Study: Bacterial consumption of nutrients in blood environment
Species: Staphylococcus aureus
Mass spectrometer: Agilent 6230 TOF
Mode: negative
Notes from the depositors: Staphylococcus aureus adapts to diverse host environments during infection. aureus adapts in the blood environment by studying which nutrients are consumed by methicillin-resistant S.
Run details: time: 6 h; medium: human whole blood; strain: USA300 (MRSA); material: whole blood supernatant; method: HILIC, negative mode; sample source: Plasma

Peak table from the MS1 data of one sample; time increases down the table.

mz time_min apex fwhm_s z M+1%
349.060 11.79 2.0e4 15 - -
417.047 11.79 1.8e4 15 - -
231.074 11.79 1.7e4 9 - -
375.139 11.79 1.4e4 16 - -
485.031 11.79 1.1e4 8 - -
155.059 11.79 9.5e3 5 - -
205.050 11.79 9.0e3 4 - -
568.996 11.79 8.6e3 14 - -
348.903 11.79 7.6e3 19 - -
636.982 11.79 7.0e3 13 - -
189.040 11.79 6.8e3 12 - -
475.236 11.79 6.3e3 10 - -
240.932 11.79 6.2e3 11 - -
289.055 11.81 8.7e3 27 - -
152.995 11.81 6.4e3 14 - -
309.078 11.83 2.3e4 13 - -
89.024 11.83 1.5e4 133 - -
248.039 11.83 8.6e3 135 - -
445.055 11.83 8.1e3 15 - -
461.027 11.83 8.0e3 6 - -
341.192 11.83 7.5e3 12 - -
215.020 11.84 3.3e4 83 - -
287.094 11.84 1.8e4 14 - -
209.076 11.84 1.2e4 12 - -
203.967 11.84 8.8e3 20 - -
299.050 11.84 8.5e3 6 - -
66.000 11.84 6.4e3 26 - -
300.063 11.84 6.3e3 5 - -
219.102 11.84 6.2e3 7 - -
168.075 11.84 6.2e3 11 - -
145.976 11.86 1.6e4 22 - -
156.962 11.86 1.4e4 39 - -
377.070 11.86 1.1e4 14 - -
176.946 11.86 9.0e3 37 - -
1038.008 11.86 8.8e3 61 - -
240.089 11.86 7.9e3 9 - -
304.053 11.86 7.6e3 12 - -
251.100 11.86 6.4e3 14 - -
194.970 11.88 2.0e4 11 - -
172.947 11.88 1.7e4 70 - -
